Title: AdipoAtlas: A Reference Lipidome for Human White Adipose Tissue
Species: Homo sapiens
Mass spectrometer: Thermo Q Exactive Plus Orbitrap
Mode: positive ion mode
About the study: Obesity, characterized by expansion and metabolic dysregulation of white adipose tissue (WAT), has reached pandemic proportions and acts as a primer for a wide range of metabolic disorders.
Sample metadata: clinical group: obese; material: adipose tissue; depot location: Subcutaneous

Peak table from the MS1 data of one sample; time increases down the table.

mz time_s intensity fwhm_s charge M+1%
199.999 846 1.4e6 3 - -
202.994 846 9.7e5 3 - -
211.013 846 7.9e5 6 - -
158.973 846 7.1e5 3 - -
177.981 846 5.3e5 3 - -
268.999 846 5.1e5 7 - -
201.114 847 9.3e5 84 - -
186.996 847 6.8e5 6 - -
164.921 847 6.1e5 6 - -
233.915 847 5.0e5 8 - -
181.029 848 2.0e6 7 1 8
175.985 848 1.8e6 3 - -
158.013 848 1.1e6 2 - -
157.076 850 4.8e5 14 - -
199.039 851 4.9e5 3 - -
180.895 851 4.5e5 2 - -
214.085 853 7.6e5 11 - -
214.095 853 6.9e5 30 - -
160.074 855 1.2e6 16 - -
181.029 856 2.3e6 2 - -
199.999 856 1.3e6 2 - -
169.109 857 2.7e6 4 - -
152.082 857 2.5e6 79 - -
206.140 857 2.1e6 6 1 9
231.135 857 1.6e6 7 - -
184.108 857 1.2e6 4 - -
208.119 857 1.0e6 7 - -
245.151 857 8.6e5 4 - -
156.113 857 8.4e5 7 - -
169.145 857 7.3e5 5 - -
154.134 857 6.9e5 6 - -
166.134 857 6.5e5 4 - -
222.135 857 6.3e5 5 - -
270.146 857 6.0e5 4 - -
193.145 857 5.9e5 5 - -
225.135 857 5.8e5 4 - -
257.151 857 5.3e5 4 - -
272.162 857 5.2e5 4 - -
247.167 857 5.0e5 4 - -
235.167 857 4.8e5 4 - -
210.135 857 4.5e5 5 - -
208.156 858 8.2e5 5 - -
221.151 858 5.2e5 5 - -
214.085 858 4.6e5 4 - -
165.051 860 7.3e5 3 - -
202.975 860 5.3e5 5 - -
160.087 861 1.4e6 131 - -
158.071 861 1.0e6 9 - -
172.087 861 8.9e5 8 - -
174.103 861 7.2e5 121 - -
185.082 861 7.2e5 16 - -
199.098 861 7.0e5 35 - -
170.071 861 6.4e5 4 - -
157.076 861 6.3e5 3 - -
156.056 861 6.1e5 7 - -
184.087 861 5.9e5 4 - -
169.076 861 4.8e5 3 - -
155.061 861 4.6e5 3 - -
162.066 861 4.6e5 12 - -
159.092 861 4.6e5 5 - -
197.082 861 4.5e5 7 - -
171.067 861 4.5e5 12 - -
164.921 861 4.7e5 6 - -
181.029 862 1.8e6 3 - -
202.994 862 9.0e5 9 - -
186.996 863 1.1e6 2 - -
268.999 863 7.4e5 2 - -
160.074 863 1.3e6 9 1 10
162.090 864 8.7e5 51 - -
206.140 867 2.3e6 4 - -
231.135 867 2.0e6 5 - -
155.129 867 1.8e6 4 - -
180.125 867 1.7e6 4 - -
208.119 867 1.6e6 4 - -
233.151 867 1.3e6 5 - -
184.108 867 1.3e6 4 - -
183.124 867 1.2e6 5 - -
194.104 867 1.2e6 3 - -
223.119 867 9.8e5 4 - -
181.145 867 9.7e5 4 - -
205.120 867 8.7e5 5 - -
220.156 867 8.7e5 4 - -
258.146 867 8.4e5 4 - -
171.124 867 8.3e5 3 - -
222.135 867 8.3e5 4 - -
195.124 867 8.1e5 7 - -
185.103 867 7.9e5 4 - -
272.162 867 7.4e5 4 - -
154.134 867 7.4e5 5 - -
270.146 867 7.4e5 4 - -
247.130 867 7.1e5 4 - -
210.135 867 7.1e5 4 - -
225.135 867 7.0e5 4 - -
233.115 867 6.9e5 4 - -
224.114 867 6.5e5 3 - -
193.145 867 6.3e5 6 - -
247.167 867 6.3e5 7 - -
234.135 867 6.2e5 4 - -
221.151 867 5.9e5 4 - -
196.119 867 5.6e5 7 - -
